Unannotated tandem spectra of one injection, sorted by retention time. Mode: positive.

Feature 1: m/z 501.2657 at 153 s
86.099 : 251, 129.101 : 190, 129.119 : 165, 135.093 : 156, 157.135 : 671, 167.083 : 258, 171.110 : 170, 187.104 : 160, 188.071 : 367, 195.077 : 251, 203.101 : 999, 215.138 : 172, 216.093 : 170, 216.894 : 156, 241.084 : 311, 283.095 : 506, 299.142 : 177, 300.120 : 202, 300.165 : 163, 317.149 : 337, 328.120 : 181, 399.203 : 179.

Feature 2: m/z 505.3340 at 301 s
110.070 : 128, 120.082 : 104, 129.098 : 102, 130.099 : 106, 142.104 : 113, 177.096 : 124, 202.124 : 113, 229.163 : 106, 231.123 : 115, 237.174 : 104, 243.087 : 204, 265.181 : 126, 267.137 : 122, 280.088 : 104, 299.129 : 104, 319.041 : 111, 324.928 : 113, 367.217 : 106, 379.002 : 128, 440.268 : 107, 501.282 : 121, 505.333 : 999.

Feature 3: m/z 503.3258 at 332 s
48.955 : 120, 91.120 : 126, 140.005 : 163, 156.102 : 134, 158.010 : 119, 163.149 : 117, 171.139 : 124, 197.099 : 140, 206.965 : 130, 238.210 : 117, 243.113 : 130, 243.913 : 175, 244.169 : 999, 245.168 : 185, 260.164 : 972, 261.171 : 249, 288.079 : 132, 319.147 : 136, 360.083 : 122, 426.365 : 117, 494.748 : 134, 503.332 : 119.

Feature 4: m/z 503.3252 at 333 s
86.972 : 103, 165.103 : 93, 172.079 : 113, 177.051 : 94, 187.874 : 88, 198.041 : 103, 202.101 : 100, 243.160 : 90, 244.168 : 999, 244.214 : 100, 245.170 : 85, 248.922 : 105, 260.162 : 701, 261.171 : 209, 262.166 : 99, 316.048 : 84, 316.978 : 90, 350.929 : 108, 352.899 : 84, 355.668 : 87, 413.256 : 93, 427.902 : 85.

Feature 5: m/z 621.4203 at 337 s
142.048 : 138, 230.106 : 108, 247.075 : 155, 248.110 : 131, 314.195 : 129, 339.997 : 119, 345.958 : 127, 355.882 : 119, 368.411 : 148, 373.934 : 119, 394.949 : 121, 407.038 : 117, 449.388 : 121, 451.178 : 112, 488.885 : 119, 514.359 : 115, 526.801 : 121, 546.952 : 117, 567.292 : 115, 580.354 : 140, 604.780 : 115, 621.418 : 999.

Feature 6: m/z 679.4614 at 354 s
131.000 : 100, 149.011 : 114, 169.021 : 104, 182.099 : 112, 238.133 : 118, 243.138 : 106, 250.030 : 134, 258.065 : 95, 275.080 : 112, 318.182 : 100, 325.205 : 100, 386.261 : 110, 434.916 : 169, 453.112 : 106, 490.195 : 102, 536.393 : 104, 558.983 : 100, 597.833 : 124, 622.859 : 108, 657.364 : 110, 676.363 : 114, 679.454 : 999.

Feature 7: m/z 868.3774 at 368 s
437.192 : 79, 437.242 : 35, 453.166 : 999, 454.171 : 386, 455.170 : 116, 456.173 : 52.

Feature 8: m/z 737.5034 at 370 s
120.082 : 81, 136.010 : 91, 164.009 : 75, 166.983 : 78, 229.118 : 78, 268.168 : 83, 270.184 : 92, 284.082 : 105, 333.980 : 86, 344.161 : 103, 371.208 : 80, 437.192 : 247, 438.200 : 81, 465.982 : 87, 466.248 : 80, 478.275 : 80, 584.994 : 108, 592.538 : 84, 597.460 : 84, 618.428 : 84, 732.008 : 84, 737.502 : 999.

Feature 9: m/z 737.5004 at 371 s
157.100 : 151, 158.125 : 90, 164.011 : 101, 185.124 : 99, 190.156 : 110, 228.980 : 106, 300.196 : 110, 309.123 : 127, 386.117 : 92, 393.279 : 89, 437.193 : 404, 438.195 : 172, 439.197 : 90, 453.175 : 101, 484.306 : 111, 509.981 : 96, 516.006 : 94, 558.847 : 117, 646.942 : 104, 654.849 : 104, 666.786 : 96, 737.503 : 999.

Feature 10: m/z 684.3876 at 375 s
73.900 : 105, 123.114 : 67, 246.965 : 67, 270.185 : 999, 271.187 : 394, 272.203 : 227, 295.195 : 78, 299.064 : 86, 310.993 : 81, 327.245 : 72, 333.990 : 69, 437.116 : 91, 437.196 : 128, 437.257 : 78, 454.158 : 71, 494.173 : 69, 499.854 : 100, 503.229 : 107, 506.888 : 100, 520.023 : 67, 624.254 : 85, 640.013 : 68.

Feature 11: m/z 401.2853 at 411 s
111.046 : 98, 123.984 : 80, 132.987 : 83, 135.116 : 113, 162.074 : 115, 202.107 : 107, 210.986 : 85, 216.868 : 67, 218.854 : 70, 222.935 : 82, 228.051 : 106, 237.162 : 67, 239.014 : 83, 280.971 : 113, 297.286 : 93, 305.162 : 93, 316.246 : 96, 329.205 : 74, 339.308 : 109, 355.170 : 74, 383.216 : 87, 401.288 : 999.

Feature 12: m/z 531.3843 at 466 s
124.108 : 101, 131.000 : 143, 190.110 : 103, 220.938 : 96, 284.185 : 110, 300.134 : 87, 301.178 : 85, 302.999 : 107, 317.091 : 114, 330.212 : 114, 334.928 : 99, 341.013 : 116, 343.190 : 105, 370.065 : 143, 377.818 : 110, 391.235 : 134, 391.979 : 105, 422.188 : 99, 437.170 : 119, 511.320 : 128, 529.047 : 123, 531.386 : 999.

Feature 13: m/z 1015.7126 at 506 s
158.969 : 42, 167.029 : 43, 255.136 : 48, 293.868 : 41, 336.925 : 43, 353.267 : 107, 365.779 : 59, 508.452 : 54, 513.953 : 47, 519.255 : 65, 525.223 : 58, 609.443 : 62, 621.888 : 63, 641.675 : 45, 648.947 : 47, 685.437 : 999, 685.502 : 111, 686.440 : 609, 686.513 : 87, 686.905 : 43, 687.434 : 139, 743.297 : 44.

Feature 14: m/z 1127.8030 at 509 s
90.977 : 40, 175.033 : 36, 258.807 : 36, 353.265 : 38, 465.354 : 999, 466.357 : 356, 467.353 : 101, 469.438 : 33, 685.444 : 42, 791.208 : 31, 837.788 : 30.

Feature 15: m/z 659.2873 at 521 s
84.084 : 84, 184.071 : 77, 230.070 : 98, 280.022 : 74, 294.939 : 77, 302.865 : 74, 307.110 : 82, 320.879 : 87, 322.970 : 82, 336.014 : 88, 368.358 : 72, 387.239 : 99, 415.180 : 140, 437.192 : 77, 439.205 : 277, 495.265 : 290, 496.281 : 77, 525.319 : 101, 551.332 : 257, 583.248 : 115, 607.384 : 165, 659.288 : 999.

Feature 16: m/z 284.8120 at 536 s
52.048 : 568, 90.974 : 473, 102.094 : 725, 116.948 : 568, 117.963 : 967, 134.104 : 715, 146.063 : 473, 159.072 : 799, 175.064 : 400, 186.058 : 999, 188.071 : 515, 189.083 : 841, 193.115 : 505, 198.091 : 652, 200.083 : 558, 202.076 : 579, 213.117 : 484, 215.092 : 494, 215.891 : 473, 216.918 : 505, 244.165 : 494, 283.258 : 704.

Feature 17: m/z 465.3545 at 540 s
56.903 : 83, 120.089 : 116, 137.095 : 85, 157.082 : 132, 174.093 : 108, 232.171 : 97, 235.121 : 124, 242.225 : 95, 261.141 : 114, 266.926 : 151, 286.015 : 114, 295.192 : 89, 315.197 : 89, 337.352 : 116, 355.264 : 85, 368.356 : 114, 387.239 : 122, 391.224 : 103, 393.764 : 108, 421.319 : 139, 430.748 : 126, 465.355 : 999.

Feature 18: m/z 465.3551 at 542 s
127.073 : 86, 197.105 : 50, 226.167 : 59, 267.940 : 68, 313.290 : 62, 316.086 : 40, 325.145 : 41, 331.296 : 53, 337.670 : 60, 353.228 : 203, 354.228 : 123, 362.278 : 42, 367.171 : 42, 397.282 : 51, 400.865 : 55, 408.350 : 37, 423.308 : 58, 426.315 : 36, 454.213 : 60, 463.303 : 42, 463.345 : 54, 465.356 : 999.

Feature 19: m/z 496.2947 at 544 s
89.906 : 95, 119.104 : 140, 127.112 : 112, 132.985 : 110, 134.971 : 91, 137.065 : 97, 167.204 : 104, 184.896 : 129, 198.089 : 99, 282.957 : 104, 286.954 : 106, 297.207 : 117, 302.218 : 95, 327.138 : 140, 369.347 : 136, 371.267 : 93, 385.200 : 116, 461.253 : 93, 493.224 : 99, 494.351 : 130, 494.470 : 101, 496.297 : 999.

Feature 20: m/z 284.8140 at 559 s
109.100 : 166, 112.008 : 140, 131.067 : 114, 132.049 : 104, 146.056 : 127, 147.069 : 426, 175.065 : 218, 176.206 : 114, 184.079 : 200, 184.200 : 67, 186.055 : 999, 186.085 : 182, 187.059 : 176, 188.071 : 176, 189.075 : 130, 201.074 : 93, 214.090 : 148, 230.888 : 119, 231.874 : 148, 256.128 : 166.

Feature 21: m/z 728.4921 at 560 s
117.092 : 36, 184.074 : 53, 284.809 : 34, 343.227 : 32, 446.207 : 31, 589.529 : 51, 590.525 : 38, 591.532 : 76, 664.489 : 34, 670.244 : 31, 673.585 : 30, 685.435 : 999, 685.534 : 30, 686.438 : 597, 686.545 : 39, 687.441 : 146, 726.507 : 40, 728.484 : 30.

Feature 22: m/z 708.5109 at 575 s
111.122 : 64, 193.118 : 65, 203.143 : 64, 346.786 : 65, 495.267 : 429, 496.269 : 260, 551.328 : 999, 551.414 : 103, 552.334 : 183, 563.499 : 85, 564.506 : 88, 569.201 : 73, 607.392 : 786, 608.394 : 376, 609.400 : 164, 663.452 : 726, 664.458 : 499, 665.457 : 120, 666.438 : 86, 669.451 : 65, 695.696 : 69, 705.507 : 74.

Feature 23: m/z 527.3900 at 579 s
87.890 : 70, 103.010 : 63, 184.880 : 51, 190.897 : 54, 202.904 : 50, 228.964 : 51, 234.225 : 55, 242.109 : 43, 255.231 : 50, 281.871 : 68, 284.815 : 42, 302.826 : 50, 324.797 : 78, 328.004 : 67, 371.216 : 60, 393.314 : 46, 396.917 : 51, 440.013 : 66, 463.016 : 71, 483.457 : 65, 525.442 : 59, 527.389 : 999.

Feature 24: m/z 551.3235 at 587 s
86.099 : 131, 133.088 : 107, 157.085 : 135, 158.964 : 74, 169.140 : 93, 184.889 : 72, 210.060 : 69, 216.057 : 74, 245.113 : 99, 291.154 : 80, 338.411 : 77, 362.156 : 72, 419.301 : 104, 437.099 : 80, 463.418 : 79, 482.374 : 101, 485.089 : 74, 488.418 : 77, 489.367 : 72, 495.220 : 74, 542.996 : 91, 551.324 : 999.

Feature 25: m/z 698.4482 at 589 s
132.102 : 136, 133.072 : 136, 142.904 : 130, 145.084 : 118, 155.958 : 114, 158.108 : 124, 176.137 : 124, 192.902 : 124, 200.117 : 134, 203.128 : 307, 229.143 : 122, 244.137 : 120, 262.185 : 116, 287.179 : 206, 316.694 : 112, 319.203 : 124, 362.924 : 120, 448.696 : 128, 591.357 : 120, 654.889 : 112, 663.472 : 134, 698.445 : 999.

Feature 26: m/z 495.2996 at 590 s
159.084 : 129, 160.915 : 123, 172.862 : 150, 184.886 : 214, 210.054 : 145, 233.157 : 104, 241.084 : 112, 242.843 : 145, 247.763 : 112, 253.140 : 118, 256.898 : 134, 273.182 : 155, 279.148 : 126, 369.243 : 123, 428.329 : 102, 471.323 : 126, 477.054 : 102, 479.123 : 99, 493.218 : 142, 493.277 : 121, 493.546 : 230, 495.300 : 999.

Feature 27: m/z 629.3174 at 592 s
93.066 : 92, 125.058 : 69, 139.071 : 72, 146.937 : 86, 153.055 : 76, 157.122 : 67, 168.015 : 79, 188.911 : 72, 221.125 : 57, 242.284 : 63, 300.317 : 82, 302.173 : 69, 309.120 : 59, 438.981 : 77, 441.210 : 110, 497.011 : 79, 497.278 : 999, 498.278 : 278, 499.284 : 136, 499.318 : 59, 543.823 : 82, 585.408 : 60.

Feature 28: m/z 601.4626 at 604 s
135.003 : 124, 165.072 : 124, 176.065 : 134, 188.060 : 130, 191.007 : 114, 197.002 : 120, 197.074 : 92, 200.975 : 102, 211.096 : 88, 226.900 : 110, 226.953 : 112, 260.167 : 90, 275.117 : 134, 284.809 : 130, 298.995 : 108, 375.207 : 106, 385.391 : 122, 393.875 : 116, 446.266 : 90, 462.692 : 118, 597.892 : 110, 601.465 : 999.

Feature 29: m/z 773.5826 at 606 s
97.064 : 157, 118.088 : 116, 184.073 : 120, 195.002 : 233, 215.147 : 132, 216.145 : 120, 219.177 : 442, 233.180 : 147, 262.111 : 118, 301.896 : 136, 342.225 : 124, 353.167 : 136, 354.794 : 122, 422.306 : 145, 434.912 : 124, 576.499 : 126, 604.471 : 128, 619.396 : 136, 659.925 : 130, 660.287 : 118, 705.424 : 138, 773.580 : 999.

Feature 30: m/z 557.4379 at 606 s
90.975 : 126, 162.905 : 128, 184.884 : 114, 196.996 : 102, 218.922 : 124, 262.923 : 114, 268.965 : 102, 300.185 : 112, 302.815 : 162, 311.287 : 126, 323.008 : 120, 354.158 : 104, 357.139 : 142, 401.214 : 102, 457.289 : 106, 487.333 : 112, 509.805 : 102, 513.333 : 144, 515.318 : 102, 518.419 : 106, 555.432 : 112, 557.437 : 999.

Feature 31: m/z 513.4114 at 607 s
85.101 : 87, 176.063 : 113, 176.100 : 87, 180.117 : 87, 201.009 : 78, 211.934 : 62, 218.931 : 65, 219.178 : 74, 293.013 : 95, 315.811 : 61, 336.797 : 65, 345.165 : 87, 367.259 : 64, 370.367 : 62, 429.288 : 62, 432.234 : 61, 457.290 : 59, 464.053 : 61, 467.420 : 67, 476.090 : 72, 478.344 : 62, 513.414 : 999.

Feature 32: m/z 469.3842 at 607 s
105.846 : 129, 137.127 : 137, 162.999 : 114, 175.033 : 110, 184.894 : 124, 227.097 : 118, 249.157 : 95, 283.258 : 86, 295.246 : 131, 298.885 : 124, 301.082 : 78, 328.221 : 86, 343.197 : 74, 371.155 : 76, 423.149 : 78, 425.274 : 103, 426.344 : 120, 429.313 : 84, 466.364 : 84, 467.283 : 93, 467.429 : 84, 469.386 : 999.

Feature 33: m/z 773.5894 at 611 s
173.111 : 116, 195.004 : 169, 214.026 : 141, 219.176 : 122, 223.060 : 109, 232.113 : 111, 256.128 : 133, 261.170 : 129, 276.997 : 131, 305.187 : 120, 313.062 : 135, 411.983 : 109, 453.050 : 148, 505.311 : 114, 511.363 : 189, 576.520 : 118, 604.835 : 114, 645.630 : 120, 679.284 : 122, 770.510 : 126, 771.504 : 195, 773.581 : 999.

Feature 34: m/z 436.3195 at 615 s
114.962 : 51, 147.122 : 55, 150.032 : 51, 167.981 : 51, 184.888 : 89, 185.896 : 51, 197.060 : 55, 208.946 : 63, 218.916 : 60, 252.869 : 49, 267.104 : 46, 302.086 : 64, 313.166 : 48, 316.737 : 76, 341.387 : 51, 355.023 : 62, 364.221 : 48, 379.191 : 54, 379.218 : 49, 380.262 : 119, 417.296 : 54, 436.320 : 999.

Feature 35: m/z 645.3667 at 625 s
110.103 : 361, 130.162 : 384, 159.137 : 322, 201.139 : 367, 253.124 : 333, 276.044 : 305, 284.808 : 316, 300.823 : 305, 302.802 : 367, 302.982 : 390, 363.167 : 384, 420.261 : 322, 433.297 : 322, 448.848 : 310, 539.353 : 316, 587.125 : 299, 599.828 : 356, 623.421 : 384, 642.452 : 344, 642.571 : 322, 643.516 : 361, 645.363 : 999.

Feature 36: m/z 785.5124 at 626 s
87.042 : 481, 115.073 : 158, 195.003 : 170, 200.121 : 292, 200.964 : 146, 203.092 : 168, 203.128 : 228, 204.133 : 251, 206.137 : 185, 208.892 : 172, 215.170 : 158, 229.143 : 192, 233.174 : 271, 248.856 : 156, 261.173 : 194, 367.854 : 153, 514.785 : 151, 561.397 : 153, 697.370 : 137, 783.025 : 230, 783.616 : 141, 785.508 : 999.

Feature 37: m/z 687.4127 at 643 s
90.973 : 66, 157.084 : 62, 216.918 : 132, 226.211 : 75, 260.171 : 71, 313.278 : 92, 348.977 : 66, 351.033 : 68, 383.133 : 63, 403.770 : 64, 413.309 : 63, 481.239 : 100, 490.779 : 62, 550.503 : 64, 551.504 : 79, 560.464 : 69, 586.411 : 72, 646.344 : 84, 647.487 : 66, 685.174 : 62, 685.434 : 183, 687.413 : 999.

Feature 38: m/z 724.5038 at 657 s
80.947 : 166, 140.045 : 142, 175.027 : 155, 182.230 : 175, 203.125 : 223, 226.951 : 211, 391.081 : 130, 489.006 : 130, 549.306 : 380, 550.307 : 130, 551.315 : 403, 553.384 : 164, 587.552 : 133, 605.373 : 347, 624.390 : 146, 661.434 : 999, 662.441 : 259, 678.467 : 153, 679.453 : 558, 680.451 : 218, 683.444 : 130, 685.439 : 266.

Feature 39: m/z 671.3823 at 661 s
80.948 : 77, 90.977 : 75, 162.046 : 96, 167.175 : 80, 175.033 : 148, 176.063 : 78, 226.953 : 167, 227.010 : 88, 314.191 : 78, 322.933 : 83, 337.093 : 88, 353.254 : 86, 365.026 : 94, 433.094 : 144, 437.183 : 77, 549.488 : 81, 561.435 : 94, 647.458 : 78, 662.747 : 96, 667.387 : 80, 669.434 : 144, 671.381 : 999.

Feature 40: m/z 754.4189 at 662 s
90.978 : 96, 109.096 : 90, 157.107 : 131, 158.962 : 150, 164.005 : 94, 203.126 : 96, 216.920 : 88, 226.950 : 235, 261.168 : 134, 273.159 : 105, 302.820 : 103, 412.915 : 103, 448.161 : 272, 499.264 : 97, 519.268 : 96, 529.492 : 96, 588.403 : 94, 596.253 : 140, 609.022 : 91, 638.299 : 137, 649.398 : 103, 754.420 : 999.

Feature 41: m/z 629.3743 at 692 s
90.978 : 88, 163.033 : 100, 167.150 : 85, 175.034 : 103, 218.915 : 82, 220.957 : 96, 226.951 : 152, 226.990 : 96, 254.978 : 114, 255.979 : 77, 282.811 : 124, 286.049 : 74, 313.199 : 101, 314.982 : 114, 324.805 : 110, 326.890 : 83, 367.020 : 103, 400.985 : 74, 433.290 : 83, 533.075 : 88, 627.315 : 106, 629.376 : 999.

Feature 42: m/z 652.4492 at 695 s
90.976 : 161, 175.037 : 153, 176.061 : 153, 200.956 : 166, 220.883 : 161, 222.962 : 225, 226.955 : 191, 238.302 : 155, 242.847 : 180, 331.040 : 191, 439.208 : 219, 495.268 : 838, 496.278 : 222, 551.327 : 999, 552.330 : 216, 607.388 : 536, 607.517 : 166, 608.391 : 305, 608.507 : 189, 609.380 : 222, 629.113 : 175, 649.423 : 211.

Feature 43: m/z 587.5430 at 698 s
90.974 : 84, 158.959 : 151, 163.001 : 80, 184.885 : 77, 216.925 : 75, 218.914 : 81, 226.949 : 147, 233.109 : 96, 296.989 : 73, 315.388 : 85, 365.191 : 71, 384.963 : 81, 409.288 : 78, 423.187 : 74, 443.320 : 71, 445.226 : 85, 492.280 : 77, 500.514 : 73, 505.329 : 70, 584.404 : 81, 585.350 : 107, 587.545 : 999.

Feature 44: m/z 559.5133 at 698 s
80.949 : 106, 90.977 : 102, 158.961 : 345, 175.030 : 181, 182.952 : 90, 187.900 : 96, 195.030 : 104, 200.946 : 87, 209.184 : 111, 217.074 : 89, 218.920 : 99, 226.950 : 87, 238.960 : 99, 309.128 : 89, 329.242 : 134, 354.040 : 89, 381.313 : 102, 393.016 : 101, 515.212 : 97, 515.307 : 139, 557.437 : 213, 559.512 : 999.

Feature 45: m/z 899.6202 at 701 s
87.043 : 708, 101.099 : 405, 115.083 : 405, 117.097 : 702, 145.088 : 392, 153.067 : 386, 157.123 : 651, 200.118 : 999, 203.128 : 664, 207.126 : 411, 229.141 : 417, 243.160 : 405, 258.158 : 417, 302.209 : 405, 316.210 : 411, 316.702 : 468, 374.245 : 613, 403.288 : 411, 556.866 : 506, 714.924 : 405, 881.292 : 468, 899.629 : 835.

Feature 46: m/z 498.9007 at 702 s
87.043 : 125, 90.978 : 237, 156.985 : 117, 158.960 : 289, 164.903 : 142, 178.018 : 127, 184.894 : 119, 226.949 : 999, 232.136 : 138, 244.051 : 149, 256.901 : 127, 260.162 : 457, 261.166 : 145, 362.929 : 158, 371.159 : 242, 397.175 : 136, 457.342 : 125, 495.795 : 132, 496.300 : 138, 496.340 : 138, 496.384 : 155, 496.433 : 170.

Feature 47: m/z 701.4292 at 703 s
87.051 : 112, 132.999 : 98, 158.964 : 83, 174.017 : 81, 174.051 : 89, 200.116 : 87, 200.946 : 81, 226.951 : 199, 228.957 : 124, 263.097 : 85, 283.054 : 81, 404.974 : 86, 405.727 : 94, 416.886 : 98, 499.015 : 79, 510.228 : 87, 563.503 : 100, 619.356 : 79, 698.951 : 141, 699.292 : 109, 699.471 : 102, 701.431 : 999.

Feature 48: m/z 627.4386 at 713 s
99.080 : 126, 117.097 : 116, 132.967 : 126, 158.962 : 151, 175.131 : 193, 215.147 : 160, 216.926 : 155, 226.954 : 458, 244.166 : 126, 284.914 : 122, 302.709 : 120, 302.761 : 135, 326.871 : 126, 351.728 : 145, 352.896 : 199, 420.879 : 193, 424.029 : 126, 504.989 : 118, 530.378 : 394, 586.439 : 999, 587.438 : 131, 625.424 : 145.

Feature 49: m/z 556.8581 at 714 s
80.946 : 372, 135.006 : 346, 158.960 : 477, 162.056 : 424, 176.058 : 450, 193.049 : 379, 216.052 : 372, 216.924 : 999, 226.954 : 692, 283.007 : 372, 318.853 : 372, 337.017 : 346, 354.923 : 346, 390.961 : 431, 491.134 : 320, 511.383 : 483, 523.402 : 346, 548.729 : 581, 553.026 : 450, 553.845 : 424, 553.882 : 333, 555.333 : 418.

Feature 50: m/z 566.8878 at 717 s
125.134 : 117, 138.074 : 126, 158.964 : 248, 162.047 : 132, 175.947 : 143, 176.072 : 117, 184.878 : 122, 210.052 : 130, 216.925 : 252, 226.074 : 117, 226.950 : 999, 227.967 : 128, 264.851 : 124, 270.975 : 219, 282.286 : 154, 302.819 : 137, 351.936 : 235, 362.925 : 304, 370.987 : 167, 443.143 : 119, 527.435 : 137, 532.505 : 122.

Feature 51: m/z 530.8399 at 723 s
106.076 : 134, 157.087 : 162, 158.929 : 162, 158.962 : 366, 164.116 : 171, 200.959 : 156, 226.951 : 999, 227.951 : 138, 235.951 : 127, 251.047 : 134, 310.037 : 127, 312.035 : 129, 322.884 : 114, 326.893 : 120, 349.929 : 158, 404.919 : 123, 441.421 : 138, 459.333 : 123, 460.412 : 118, 465.357 : 138, 491.367 : 131, 529.286 : 131.

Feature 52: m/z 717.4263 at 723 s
90.978 : 132, 95.088 : 97, 136.906 : 94, 151.117 : 158, 186.126 : 102, 193.161 : 128, 194.185 : 99, 215.139 : 109, 216.922 : 179, 226.954 : 163, 240.252 : 105, 247.251 : 105, 274.103 : 94, 351.225 : 105, 410.865 : 93, 497.277 : 999, 497.347 : 164, 498.287 : 826, 512.337 : 94, 513.782 : 97, 577.523 : 206, 717.428 : 298.

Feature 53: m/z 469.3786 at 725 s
90.978 : 683, 132.990 : 828, 154.070 : 868, 158.957 : 670, 162.047 : 670, 175.063 : 683, 176.067 : 683, 200.947 : 828, 212.241 : 592, 217.079 : 631, 235.133 : 749, 287.169 : 907, 299.030 : 670, 303.131 : 605, 304.236 : 618, 316.140 : 631, 327.264 : 565, 343.179 : 841, 407.371 : 697, 431.359 : 868, 467.546 : 683, 469.372 : 999.

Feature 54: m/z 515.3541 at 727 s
80.948 : 125, 82.942 : 134, 158.963 : 198, 175.036 : 155, 176.067 : 582, 177.044 : 130, 184.976 : 163, 212.111 : 130, 226.949 : 346, 232.101 : 134, 242.894 : 134, 253.140 : 134, 260.955 : 139, 270.975 : 134, 274.184 : 398, 288.188 : 137, 293.075 : 139, 312.031 : 160, 359.205 : 139, 469.315 : 155, 472.299 : 153, 515.352 : 999.

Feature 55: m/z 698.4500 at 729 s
90.980 : 587, 99.082 : 475, 122.937 : 440, 169.104 : 419, 175.128 : 405, 199.128 : 482, 216.927 : 454, 226.952 : 999, 253.105 : 391, 260.916 : 419, 261.163 : 377, 302.010 : 391, 319.208 : 461, 352.903 : 377, 429.103 : 405, 432.917 : 419, 465.206 : 412, 490.843 : 419, 495.133 : 398, 633.057 : 440, 645.365 : 943, 698.444 : 824.

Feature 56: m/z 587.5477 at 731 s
46.060 : 185, 90.976 : 125, 158.963 : 179, 162.047 : 141, 216.925 : 250, 313.022 : 153, 316.864 : 146, 325.173 : 132, 326.896 : 118, 347.141 : 125, 352.786 : 121, 352.906 : 125, 359.260 : 139, 385.140 : 148, 386.980 : 158, 416.926 : 127, 472.280 : 137, 500.383 : 132, 503.005 : 134, 524.342 : 144, 585.453 : 209, 587.546 : 999.

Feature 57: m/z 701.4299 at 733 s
122.055 : 126, 158.963 : 166, 180.061 : 138, 200.950 : 163, 226.951 : 999, 227.946 : 128, 277.063 : 142, 286.819 : 128, 360.768 : 138, 392.944 : 161, 394.242 : 140, 430.911 : 191, 438.885 : 142, 499.087 : 131, 530.137 : 133, 563.487 : 198, 589.262 : 133, 599.556 : 152, 645.370 : 269, 698.978 : 147, 699.109 : 166, 701.430 : 707.

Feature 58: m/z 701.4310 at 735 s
79.967 : 151, 117.090 : 169, 174.975 : 141, 175.032 : 199, 176.063 : 280, 220.989 : 159, 226.953 : 999, 226.995 : 282, 227.958 : 169, 314.212 : 146, 362.933 : 197, 416.428 : 154, 430.335 : 156, 430.910 : 353, 586.479 : 149, 645.368 : 209, 646.371 : 166, 652.445 : 166, 697.495 : 141, 698.456 : 275, 699.486 : 161, 701.425 : 527.

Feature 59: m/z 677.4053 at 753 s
67.950 : 129, 80.946 : 125, 174.011 : 172, 176.070 : 146, 200.953 : 214, 208.883 : 127, 226.953 : 188, 268.851 : 132, 311.714 : 162, 343.255 : 169, 378.977 : 125, 390.802 : 172, 412.784 : 186, 423.245 : 188, 428.859 : 181, 473.096 : 143, 474.771 : 125, 495.276 : 127, 551.312 : 155, 556.836 : 132, 607.396 : 162, 677.402 : 999.

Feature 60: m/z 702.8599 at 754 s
90.977 : 380, 123.082 : 206, 157.125 : 240, 158.845 : 142, 158.962 : 336, 162.991 : 160, 176.070 : 158, 205.190 : 169, 209.003 : 146, 215.143 : 137, 216.921 : 206, 217.116 : 144, 226.951 : 999, 306.120 : 137, 311.132 : 144, 354.962 : 135, 362.925 : 279, 430.931 : 245, 563.615 : 151, 645.366 : 414, 646.365 : 254, 700.799 : 137.

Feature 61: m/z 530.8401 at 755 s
89.947 : 120, 90.974 : 120, 90.993 : 148, 122.101 : 136, 158.964 : 344, 159.975 : 198, 174.944 : 143, 184.889 : 136, 193.023 : 125, 205.116 : 141, 226.952 : 999, 229.154 : 161, 230.990 : 134, 232.125 : 152, 260.171 : 120, 263.213 : 145, 294.939 : 131, 298.984 : 120, 394.048 : 122, 397.143 : 138, 398.107 : 120, 529.327 : 136.

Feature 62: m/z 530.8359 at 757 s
61.997 : 143, 90.977 : 121, 104.013 : 169, 158.962 : 404, 162.991 : 128, 176.061 : 141, 181.951 : 145, 186.101 : 162, 186.155 : 128, 194.018 : 121, 226.951 : 999, 227.962 : 119, 240.910 : 164, 296.887 : 162, 333.938 : 123, 362.095 : 136, 362.920 : 231, 401.257 : 125, 403.251 : 138, 498.667 : 141, 528.419 : 123, 529.335 : 130.

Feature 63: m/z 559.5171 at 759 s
90.978 : 162, 125.018 : 137, 132.997 : 110, 158.962 : 180, 160.034 : 164, 161.018 : 139, 174.051 : 141, 176.067 : 222, 179.126 : 115, 216.922 : 164, 217.926 : 117, 218.913 : 207, 226.951 : 409, 261.256 : 115, 288.006 : 121, 357.143 : 115, 361.208 : 128, 368.991 : 148, 457.276 : 150, 457.388 : 148, 515.318 : 227, 559.518 : 999.

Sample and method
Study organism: Homo sapiens
Instrument: maXis
Preparation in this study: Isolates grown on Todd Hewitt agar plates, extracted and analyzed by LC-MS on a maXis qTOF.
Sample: material: clinical isolate from cystic fibrosis patient; medium: Todd Hewitt agar
Project: CF Strains Todd Hewitt Agar
Tags: Cystic fibrosis, bacterial isolates
